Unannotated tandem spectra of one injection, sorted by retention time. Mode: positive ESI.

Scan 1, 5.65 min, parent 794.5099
794.518 = 100
687.617 = 11
344.131 = 10
429.122 = 10
494.287 = 9
654.734 = 9
347.104 = 8
635.343 = 8
129.107 = 8
721.722 = 8
747.704 = 8
325.141 = 7
525.618 = 7
467.283 = 7

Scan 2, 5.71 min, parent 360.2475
315.193 = 100
318.301 = 59
256.236 = 56
317.211 = 51
191.101 = 45
330.166 = 44
358.210 = 40
289.095 = 40
338.194 = 38
360.250 = 34
345.235 = 32
255.242 = 30
97.067 = 30
163.072 = 29

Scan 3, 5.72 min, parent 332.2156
315.194 = 100
316.191 = 19
187.109 = 9
209.115 = 7
288.230 = 5
201.957 = 5
255.227 = 5
273.015 = 5
253.083 = 5
203.144 = 5
289.217 = 4
299.198 = 4
131.086 = 4
185.096 = 4

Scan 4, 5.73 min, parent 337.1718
303.231 = 100
271.210 = 85
289.214 = 74
237.165 = 64
133.089 = 57
335.228 = 55
153.092 = 53
109.101 = 45
236.117 = 43
255.185 = 42
319.165 = 42
299.195 = 39
175.155 = 35
281.213 = 35

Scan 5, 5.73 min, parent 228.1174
228.119 = 100
194.090 = 16
211.128 = 14
188.005 = 12
225.859 = 7
87.045 = 3

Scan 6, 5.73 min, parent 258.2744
258.276 = 100
123.099 = 13
167.079 = 10
185.120 = 9
147.115 = 9
241.206 = 8

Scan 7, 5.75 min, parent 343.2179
341.208 = 100
343.221 = 55
245.245 = 24
262.274 = 14
303.194 = 14
326.229 = 11
240.221 = 11
325.206 = 9
282.171 = 9
310.266 = 8
325.253 = 8
299.181 = 8
308.090 = 5
211.072 = 5

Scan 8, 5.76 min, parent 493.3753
450.381 = 100
369.080 = 71
450.152 = 63
417.272 = 60
451.383 = 56
455.304 = 51
408.141 = 49
453.150 = 48
321.112 = 47
374.174 = 44
374.207 = 44
99.991 = 42
263.183 = 41
320.201 = 40

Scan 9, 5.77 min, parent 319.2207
273.221 = 100
317.212 = 52
301.216 = 46
255.211 = 37
147.118 = 28
274.224 = 21
271.206 = 21
299.201 = 12
256.214 = 12
245.230 = 10
253.196 = 10
272.209 = 9
109.103 = 9
159.115 = 9

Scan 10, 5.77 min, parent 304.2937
257.226 = 100
212.234 = 90
91.055 = 84
201.167 = 44
193.122 = 37
173.131 = 34
258.232 = 33
187.150 = 30
213.242 = 23
194.128 = 23
110.107 = 23
123.119 = 20
161.131 = 19
285.187 = 19

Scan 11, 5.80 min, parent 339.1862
339.191 = 100
321.236 = 15
269.161 = 13
303.229 = 13
209.151 = 11
98.986 = 9
273.227 = 9
337.185 = 9
195.137 = 9
297.163 = 8
296.203 = 7
337.220 = 7
301.954 = 7
185.056 = 5

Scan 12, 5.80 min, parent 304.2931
212.240 = 100
193.122 = 80
233.155 = 45
92.058 = 32
91.053 = 30
121.103 = 29
205.112 = 29
287.198 = 29
257.224 = 27
93.069 = 23
149.132 = 23
215.144 = 21
302.206 = 20
109.102 = 20

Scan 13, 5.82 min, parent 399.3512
296.294 = 100
399.354 = 22
297.292 = 21
341.216 = 10
319.295 = 8
379.316 = 6
275.192 = 6
339.188 = 5
357.164 = 5
111.112 = 4
380.329 = 4
133.092 = 4
161.138 = 4
85.092 = 4

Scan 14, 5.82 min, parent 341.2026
341.208 = 100
323.205 = 8
327.131 = 7
183.049 = 7
98.987 = 6
275.058 = 6
224.163 = 5
259.092 = 5
223.164 = 5
232.125 = 4
239.083 = 4
281.189 = 4
245.238 = 3
179.104 = 3

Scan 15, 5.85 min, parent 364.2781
319.228 = 100
320.234 = 36
364.282 = 24
321.231 = 14
327.265 = 12
181.105 = 10
267.232 = 10
301.217 = 10
186.083 = 9
168.035 = 8
342.234 = 7
191.145 = 7
217.126 = 7
199.148 = 7

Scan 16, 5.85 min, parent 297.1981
221.208 = 100
279.243 = 96
159.120 = 90
281.190 = 83
257.157 = 80
281.245 = 70
257.242 = 65
281.050 = 62
260.049 = 61
253.188 = 59
187.073 = 53
295.225 = 43
243.122 = 12

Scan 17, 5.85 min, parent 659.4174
341.210 = 100
342.214 = 20
382.233 = 17
319.232 = 11
133.090 = 10
343.221 = 8
191.130 = 6
640.468 = 6
217.142 = 5
222.142 = 5
235.153 = 5
270.242 = 5
569.309 = 4
616.177 = 4

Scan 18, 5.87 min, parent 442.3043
363.308 = 100
381.160 = 32
364.320 = 24
401.134 = 18
113.096 = 17
161.134 = 17
188.153 = 17
175.112 = 16
195.123 = 15
89.062 = 15
386.242 = 15
301.228 = 15
440.344 = 14
269.054 = 14

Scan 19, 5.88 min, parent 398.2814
398.286 = 100
151.096 = 25
379.310 = 25
319.283 = 24
296.296 = 11
362.717 = 10
281.181 = 10
293.067 = 9
341.201 = 8
350.002 = 8
204.178 = 7
228.119 = 7
85.028 = 7
365.247 = 7

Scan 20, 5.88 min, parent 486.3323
486.337 = 100
407.341 = 17
239.153 = 10
408.367 = 6
177.116 = 6
221.143 = 4
89.060 = 4
453.243 = 4
383.163 = 4
407.175 = 4
443.166 = 4
483.517 = 4
235.165 = 3
317.219 = 3

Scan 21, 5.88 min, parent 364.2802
321.240 = 100
301.233 = 49
347.236 = 37
345.239 = 34
347.261 = 30
178.114 = 25
286.831 = 25
305.201 = 21
229.221 = 20
320.254 = 20
364.282 = 19
145.107 = 18
302.221 = 18
262.934 = 18

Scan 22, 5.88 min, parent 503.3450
501.318 = 100
409.310 = 62
407.335 = 59
437.302 = 50
187.151 = 44
133.086 = 37
193.159 = 35
413.295 = 26
455.319 = 26
410.319 = 25
229.199 = 25
343.203 = 23
408.353 = 21
424.354 = 21

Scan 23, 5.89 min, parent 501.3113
409.311 = 100
498.400 = 76
455.325 = 66
413.308 = 60
419.291 = 53
481.376 = 51
395.297 = 45
187.146 = 44
481.257 = 43
437.311 = 43
499.251 = 37
107.084 = 36
111.082 = 35
133.065 = 34

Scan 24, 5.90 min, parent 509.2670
429.320 = 100
385.293 = 27
430.323 = 23
507.301 = 12
270.243 = 8
177.107 = 8
103.039 = 7
428.221 = 7
328.235 = 5
500.442 = 5
185.186 = 4
191.129 = 4
137.134 = 4
350.256 = 4

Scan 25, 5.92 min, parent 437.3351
215.179 = 100
311.262 = 92
319.229 = 84
312.269 = 77
341.692 = 77
355.273 = 76
370.159 = 73
284.206 = 65
127.144 = 64
201.092 = 64
240.236 = 64
412.180 = 63
435.208 = 63
318.138 = 62

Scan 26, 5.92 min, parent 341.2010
323.205 = 100
109.102 = 48
339.194 = 45
279.225 = 43
143.013 = 38
306.092 = 36
339.302 = 36
245.223 = 35
163.073 = 32
209.154 = 32
300.130 = 32
98.985 = 24
324.168 = 16
217.273 = 15

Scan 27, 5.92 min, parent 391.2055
311.256 = 100
312.258 = 17
333.143 = 5
237.166 = 4
141.983 = 4
312.125 = 4
223.144 = 4
337.149 = 4
311.218 = 4
351.159 = 3
389.276 = 3
312.309 = 3
313.257 = 3
352.211 = 3

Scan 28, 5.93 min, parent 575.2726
575.281 = 100
573.338 = 18
495.387 = 14
319.226 = 12
496.409 = 10
177.113 = 7
89.058 = 6
221.139 = 6
147.100 = 6
455.338 = 5
99.049 = 4
301.234 = 4
259.147 = 4
153.049 = 4

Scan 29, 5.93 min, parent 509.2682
429.319 = 100
430.320 = 26
385.290 = 17
507.315 = 14
465.239 = 12
270.242 = 9
431.324 = 7
177.113 = 5
498.328 = 5
347.205 = 5
409.202 = 4
473.357 = 4
307.167 = 4
410.090 = 4

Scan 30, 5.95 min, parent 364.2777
319.226 = 100
320.229 = 44
273.219 = 12
349.293 = 10
165.124 = 8
255.084 = 8
201.126 = 7
301.215 = 7
274.104 = 6
362.284 = 6
149.098 = 6
239.190 = 6
299.673 = 6
219.174 = 5

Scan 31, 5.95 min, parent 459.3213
457.329 = 100
363.313 = 59
456.333 = 49
123.125 = 33
319.224 = 29
315.169 = 29
247.166 = 27
253.153 = 26
315.291 = 26
442.345 = 24
213.181 = 24
256.176 = 23
159.115 = 22
295.115 = 22

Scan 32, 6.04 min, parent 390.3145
240.232 = 100
241.234 = 16
311.256 = 11
212.236 = 4
242.248 = 3
346.299 = 2
312.259 = 2
363.334 = 2
362.325 = 2
284.258 = 1
149.030 = 1
133.085 = 1
231.178 = 1
192.148 = 1

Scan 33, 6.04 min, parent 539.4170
254.247 = 100
522.398 = 79
240.231 = 63
255.249 = 42
537.420 = 23
536.414 = 22
523.406 = 22
241.237 = 8
492.391 = 7
524.403 = 6
399.306 = 6
537.341 = 5
495.406 = 5
212.237 = 4

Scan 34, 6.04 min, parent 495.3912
478.374 = 100
240.232 = 93
254.247 = 47
479.377 = 32
255.248 = 26
241.237 = 20
493.389 = 8
457.227 = 6
450.377 = 5
492.397 = 5
212.237 = 5
480.382 = 5
493.284 = 5
355.287 = 5

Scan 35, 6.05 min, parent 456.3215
377.324 = 100
195.123 = 18
378.330 = 17
164.120 = 4
203.176 = 4
255.214 = 3
285.222 = 3
147.098 = 3
421.353 = 3
85.099 = 2
196.129 = 2
177.113 = 2
164.146 = 2
333.134 = 2

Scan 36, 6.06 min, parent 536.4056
254.247 = 100
255.249 = 18
492.383 = 5
494.401 = 2
522.394 = 1
256.251 = 1
495.234 = 1

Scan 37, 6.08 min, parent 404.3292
254.247 = 100
255.250 = 17
256.256 = 1
362.323 = 1

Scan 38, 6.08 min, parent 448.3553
254.247 = 100
255.251 = 12
256.252 = 2
404.330 = 1
406.343 = 1
212.239 = 1

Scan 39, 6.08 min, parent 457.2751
377.324 = 100
195.122 = 27
378.328 = 17
133.086 = 5
379.327 = 5
196.127 = 3
271.259 = 2
333.140 = 2
89.061 = 2
177.116 = 2
151.099 = 2
227.237 = 1
201.167 = 1
319.280 = 1

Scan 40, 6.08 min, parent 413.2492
333.299 = 100
151.096 = 57
334.305 = 14
133.086 = 5
152.104 = 4
89.064 = 4
127.148 = 4
99.118 = 3
183.208 = 3
107.073 = 2
319.278 = 2
335.302 = 2
293.204 = 2
333.145 = 1

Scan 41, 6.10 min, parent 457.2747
377.325 = 100
195.122 = 26
378.328 = 19
133.085 = 4
379.327 = 3
363.309 = 3
369.158 = 3
89.062 = 3
351.150 = 3
113.133 = 2
177.116 = 2
415.188 = 2
196.123 = 2
392.179 = 2

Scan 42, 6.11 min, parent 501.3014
421.351 = 100
422.377 = 43
239.149 = 16
423.385 = 7
133.087 = 6
377.319 = 6
423.360 = 5
363.305 = 5
177.155 = 4
134.087 = 4
113.131 = 4
421.299 = 3
440.147 = 3
381.302 = 3

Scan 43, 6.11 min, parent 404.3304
254.247 = 100
404.333 = 24
393.764 = 11
293.092 = 11
133.083 = 11
287.222 = 10
175.151 = 9
238.153 = 8
239.145 = 8
382.007 = 7
271.245 = 7
95.085 = 6
365.860 = 6
325.247 = 6

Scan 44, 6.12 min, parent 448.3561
254.250 = 100
448.356 = 48
255.252 = 25
252.941 = 21
230.228 = 16
240.230 = 14
211.113 = 12
437.231 = 12
209.118 = 12
161.131 = 12
227.202 = 11
429.289 = 11
295.200 = 11
263.145 = 10

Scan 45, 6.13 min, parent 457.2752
377.326 = 100
195.120 = 21
378.324 = 11
351.144 = 10
369.160 = 7
133.086 = 7
333.144 = 6
370.160 = 5
89.058 = 5
136.914 = 4
102.072 = 4
392.178 = 4
379.338 = 3
455.352 = 3

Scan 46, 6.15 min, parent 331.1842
229.121 = 100
203.106 = 94
215.104 = 35
243.135 = 28
217.121 = 22
285.183 = 21
216.174 = 18
309.182 = 18
329.163 = 17
187.074 = 16
245.188 = 16
225.127 = 15
176.088 = 14
151.097 = 14

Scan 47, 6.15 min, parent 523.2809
443.331 = 100
444.335 = 29
399.307 = 5
445.340 = 4
479.259 = 2
400.311 = 2
385.293 = 1
133.086 = 1
228.116 = 1
489.351 = 1
112.955 = 1
514.299 = 1
261.185 = 1
199.180 = 1

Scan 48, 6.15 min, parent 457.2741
377.324 = 100
195.121 = 37
378.325 = 13
369.160 = 13
333.140 = 11
392.173 = 9
109.102 = 7
133.084 = 7
113.134 = 6
448.245 = 6
438.353 = 6
196.127 = 6
455.336 = 6
136.926 = 5

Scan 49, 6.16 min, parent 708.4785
708.488 = 100
277.215 = 16
233.185 = 10
133.086 = 10
321.239 = 8
177.111 = 6
435.239 = 5
691.444 = 5
691.481 = 4
560.413 = 4
178.114 = 4
303.224 = 4
210.123 = 4
147.084 = 4

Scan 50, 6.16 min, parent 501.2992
421.350 = 100
422.355 = 53
239.149 = 31
89.060 = 14
133.085 = 12
206.138 = 9
177.111 = 8
483.324 = 6
189.164 = 6
159.102 = 5
151.113 = 5
203.182 = 5
149.132 = 5
221.133 = 5

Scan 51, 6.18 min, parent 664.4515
343.225 = 100
133.087 = 89
647.432 = 77
233.190 = 57
325.207 = 57
647.469 = 45
516.390 = 44
662.421 = 40
648.434 = 39
561.673 = 33
661.433 = 32
561.619 = 32
344.239 = 31
344.226 = 30

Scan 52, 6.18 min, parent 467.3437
467.350 = 100
385.287 = 69
407.332 = 47
451.324 = 29
261.145 = 28
214.169 = 26
177.111 = 24
464.774 = 24
131.076 = 24
213.169 = 23
451.372 = 23
85.107 = 21
244.236 = 21
171.173 = 20

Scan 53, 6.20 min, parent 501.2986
421.355 = 100
422.354 = 22
239.150 = 15
133.089 = 11
89.061 = 10
485.300 = 7
327.241 = 6
352.754 = 5
424.370 = 5
407.341 = 5
485.345 = 4
178.120 = 4
463.308 = 4
221.135 = 4

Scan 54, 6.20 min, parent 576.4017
576.406 = 100
233.190 = 17
277.210 = 17
133.086 = 15
482.815 = 12
573.405 = 10
574.332 = 10
273.228 = 10
383.213 = 9
101.086 = 9
496.427 = 9
554.356 = 9
129.094 = 8
221.135 = 8

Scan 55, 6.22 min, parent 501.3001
421.355 = 100
422.353 = 41
133.086 = 26
239.147 = 20
113.133 = 9
177.108 = 8
424.355 = 8
227.278 = 7
499.375 = 5
407.338 = 5
89.061 = 5
238.023 = 5
257.066 = 5
423.358 = 5

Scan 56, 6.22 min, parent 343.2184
325.218 = 100
343.223 = 77
341.272 = 29
326.209 = 19
179.111 = 12
137.099 = 11
215.172 = 11
84.079 = 11
341.211 = 10
262.129 = 9
341.242 = 7
267.229 = 7
321.122 = 6
329.087 = 6

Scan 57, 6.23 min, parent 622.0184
620.438 = 100
539.997 = 33
619.402 = 24
603.405 = 23
477.995 = 20
121.064 = 15
138.095 = 12
394.963 = 12
189.066 = 11
393.972 = 11
395.960 = 11
372.992 = 11
228.885 = 11
233.190 = 11

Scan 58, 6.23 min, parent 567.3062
487.358 = 100
443.333 = 27
488.359 = 26
489.372 = 4
444.343 = 4
179.113 = 2
402.204 = 2
445.375 = 2
177.111 = 2
547.338 = 2
276.251 = 2
564.659 = 2
87.041 = 2
564.365 = 1

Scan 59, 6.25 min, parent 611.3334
531.384 = 100
532.391 = 31
487.361 = 19
488.366 = 9
533.396 = 5
240.233 = 2
325.217 = 2
311.191 = 2
572.304 = 2
227.208 = 2
475.272 = 2
609.338 = 2
133.088 = 2
259.153 = 2

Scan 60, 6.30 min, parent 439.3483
439.354 = 100
109.101 = 46
121.099 = 32
149.134 = 29
173.140 = 27
133.084 = 27
261.192 = 20
218.133 = 19
357.281 = 19
190.181 = 19
421.322 = 18
268.265 = 18
359.328 = 17
203.177 = 17

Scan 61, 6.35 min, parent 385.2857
385.291 = 100
383.202 = 25
383.268 = 2
327.143 = 1
141.168 = 1
383.325 = 1
343.216 = 1
133.086 = 1
368.264 = 1
244.215 = 1
344.227 = 1
353.210 = 1
369.278 = 1

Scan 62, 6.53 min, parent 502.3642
485.346 = 100
502.371 = 77
359.205 = 25
486.348 = 23
291.231 = 20
133.086 = 15
165.089 = 10
360.206 = 8
292.232 = 8
177.110 = 6
487.351 = 6
247.205 = 6
441.340 = 5
248.210 = 4

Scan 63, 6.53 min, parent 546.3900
529.375 = 100
228.120 = 34
530.376 = 24
133.087 = 21
403.233 = 19
165.091 = 17
247.205 = 16
291.236 = 15
177.113 = 14
335.260 = 7
89.062 = 7
229.127 = 6
292.234 = 6
248.205 = 6

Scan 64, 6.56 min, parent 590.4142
573.399 = 100
247.206 = 35
291.233 = 33
574.402 = 25
133.086 = 22
89.061 = 17
165.093 = 16
575.394 = 12
177.111 = 11
588.392 = 8
447.256 = 7
529.382 = 7
163.112 = 7
149.103 = 6

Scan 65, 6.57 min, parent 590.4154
573.398 = 100
574.408 = 34
291.231 = 28
177.114 = 20
133.086 = 16
247.208 = 15
447.258 = 11
292.235 = 9
575.402 = 8
209.115 = 7
221.138 = 7
588.408 = 6
587.394 = 5
335.263 = 5

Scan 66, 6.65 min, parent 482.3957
465.378 = 100
466.382 = 32
283.175 = 14
177.113 = 9
133.085 = 6
89.062 = 4
467.382 = 4
113.132 = 3
178.120 = 3
285.186 = 3
239.158 = 3
399.302 = 3
265.168 = 3
99.117 = 2

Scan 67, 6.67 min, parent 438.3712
421.351 = 100
422.354 = 23
239.149 = 9
133.087 = 6
423.359 = 6
89.061 = 5
377.322 = 4
240.150 = 3
195.121 = 3
393.357 = 2
177.108 = 2
113.137 = 2
221.137 = 2
111.120 = 2

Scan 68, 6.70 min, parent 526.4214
526.429 = 100
509.403 = 56
523.596 = 22
510.409 = 21
133.090 = 14
327.200 = 10
443.335 = 8
177.115 = 8
524.606 = 7
444.334 = 5
511.406 = 5
89.060 = 3
316.293 = 3
127.093 = 3

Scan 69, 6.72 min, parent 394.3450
377.325 = 100
378.328 = 16
195.125 = 10
133.082 = 6
394.350 = 5
196.126 = 4
177.116 = 4
333.303 = 3
113.133 = 3
379.333 = 2
151.094 = 2
271.263 = 1
89.064 = 1
272.263 = 1

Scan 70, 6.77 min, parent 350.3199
333.303 = 100
151.095 = 74
334.302 = 22
98.984 = 15
89.060 = 12
350.323 = 10
199.174 = 6
82.944 = 5
348.245 = 5
152.100 = 5
99.116 = 5
145.031 = 5
183.228 = 4
271.273 = 4

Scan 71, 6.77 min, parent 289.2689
107.072 = 100
89.063 = 38
137.014 = 23
99.107 = 21
85.101 = 20
244.196 = 18
121.011 = 17
183.214 = 17
152.066 = 16
108.071 = 13
239.111 = 12
263.040 = 11
113.137 = 11
153.002 = 10

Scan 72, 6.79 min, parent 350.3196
333.300 = 100
151.099 = 69
334.299 = 26
333.212 = 20
98.985 = 17
99.119 = 16
315.293 = 16
301.133 = 15
296.032 = 15
235.208 = 14
271.265 = 14
261.143 = 13
291.232 = 13
335.314 = 13

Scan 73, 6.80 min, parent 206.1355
206.138 = 100
188.126 = 11
102.053 = 6
170.121 = 3
109.075 = 2
103.076 = 2
113.060 = 2
76.084 = 2
95.048 = 2
179.006 = 1

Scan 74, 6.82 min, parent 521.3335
518.340 = 100
518.844 = 86
519.333 = 74
298.349 = 70
133.088 = 53
201.115 = 36
270.316 = 35
103.078 = 29
225.130 = 27
299.352 = 27
132.082 = 26
273.241 = 26
135.103 = 24
518.381 = 23

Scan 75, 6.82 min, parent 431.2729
431.277 = 100
329.179 = 33
133.084 = 32
228.118 = 29
429.292 = 15
344.238 = 14
329.685 = 13
85.028 = 12
233.065 = 12
156.070 = 12
311.295 = 11
406.268 = 11
415.353 = 11
429.320 = 11

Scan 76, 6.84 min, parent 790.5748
790.585 = 100
133.086 = 11
89.062 = 8
177.112 = 8
265.158 = 6
591.348 = 5
707.486 = 4
591.375 = 4
103.042 = 4
547.347 = 4
788.504 = 4
221.145 = 4
205.016 = 3
788.442 = 3

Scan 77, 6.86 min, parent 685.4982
503.306 = 100
133.086 = 29
504.309 = 24
177.113 = 10
685.501 = 8
221.135 = 6
505.309 = 6
178.116 = 6
397.244 = 5
89.060 = 5
228.118 = 4
265.171 = 4
459.278 = 4
309.188 = 4

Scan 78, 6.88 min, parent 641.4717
459.280 = 100
133.087 = 23
460.286 = 22
177.112 = 13
89.060 = 11
221.139 = 8
461.289 = 7
641.480 = 6
283.173 = 5
219.131 = 3
330.243 = 3
353.220 = 3
415.250 = 3
371.241 = 3

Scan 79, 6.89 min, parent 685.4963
503.307 = 100
504.309 = 80
133.083 = 77
683.425 = 75
228.126 = 64
234.100 = 61
666.508 = 61
682.443 = 51
682.407 = 50
668.447 = 48
235.148 = 44
619.445 = 43
437.168 = 43
527.358 = 42

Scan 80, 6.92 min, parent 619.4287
619.438 = 100
616.489 = 3
296.292 = 2
248.915 = 2
617.334 = 2
133.087 = 2
228.922 = 1
145.118 = 1
617.490 = 1
416.253 = 1
617.054 = 1
617.408 = 1
227.934 = 1
227.918 = 1

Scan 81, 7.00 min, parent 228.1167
89.063 = 100
103.075 = 47
115.075 = 32
131.105 = 32
137.961 = 29
149.129 = 28
117.090 = 28
186.982 = 28
143.144 = 26
211.198 = 26
205.102 = 18
213.041 = 16

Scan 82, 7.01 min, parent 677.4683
471.241 = 100
472.236 = 31
228.126 = 10
133.089 = 8
247.193 = 8
209.116 = 8
266.185 = 8
472.201 = 7
257.230 = 7
291.231 = 7
473.236 = 7
247.220 = 7
675.450 = 7
595.395 = 6

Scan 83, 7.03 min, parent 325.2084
325.209 = 100
307.258 = 51
127.116 = 39
320.139 = 31
281.110 = 30
98.982 = 29
323.247 = 29
131.084 = 25
282.328 = 25
220.088 = 25
241.071 = 25
267.170 = 23
199.066 = 22
303.187 = 19

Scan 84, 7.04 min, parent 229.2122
229.214 = 100
155.108 = 12
186.951 = 12
145.127 = 8
209.186 = 8
98.106 = 7
123.115 = 6
118.087 = 6
89.075 = 6
103.075 = 4
85.067 = 3

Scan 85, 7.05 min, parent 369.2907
367.245 = 100
367.193 = 92
350.321 = 27
301.138 = 21
200.240 = 17
221.229 = 17
367.280 = 16
324.236 = 13
324.337 = 13
367.342 = 13
352.315 = 12
346.180 = 11
273.091 = 11
344.175 = 10

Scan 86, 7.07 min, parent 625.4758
622.028 = 100
623.378 = 88
623.030 = 67
145.121 = 57
229.217 = 46
147.102 = 38
287.255 = 37
103.077 = 36
89.057 = 34
183.065 = 32
230.225 = 32
452.797 = 32
228.117 = 31
371.959 = 31

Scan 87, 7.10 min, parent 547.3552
298.348 = 100
545.399 = 80
221.140 = 22
544.384 = 19
88.050 = 15
499.335 = 14
133.085 = 14
301.127 = 14
186.166 = 14
337.216 = 14
501.098 = 14
103.076 = 14
468.120 = 14
486.766 = 14

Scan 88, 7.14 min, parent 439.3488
191.178 = 100
203.179 = 55
205.195 = 43
189.166 = 27
247.167 = 25
249.185 = 20
192.179 = 19
149.139 = 16
437.238 = 16
120.085 = 16
173.133 = 16
372.929 = 15
437.349 = 14
206.201 = 13

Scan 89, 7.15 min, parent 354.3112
331.304 = 100
313.293 = 76
314.298 = 43
228.120 = 32
131.089 = 31
149.087 = 18
111.061 = 17
75.027 = 16
102.044 = 16
140.091 = 16
352.328 = 16
181.195 = 15
295.275 = 15
321.286 = 14

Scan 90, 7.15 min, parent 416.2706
133.085 = 100
235.177 = 96
211.114 = 78
308.166 = 62
308.682 = 58
291.116 = 57
228.121 = 55
413.325 = 55
227.207 = 53
303.023 = 53
329.175 = 52
175.089 = 51
414.321 = 47
184.108 = 43

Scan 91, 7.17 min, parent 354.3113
331.299 = 100
228.122 = 66
332.306 = 52
81.074 = 34
99.061 = 27
164.156 = 26
298.033 = 25
170.995 = 24
296.198 = 24
313.291 = 24
311.196 = 23
199.019 = 22
312.176 = 22
313.147 = 22

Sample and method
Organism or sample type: Homo sapiens
MS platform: maXis
Preparation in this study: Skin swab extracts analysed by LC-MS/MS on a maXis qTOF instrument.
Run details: material: skin swab extract
Project: skin swabs
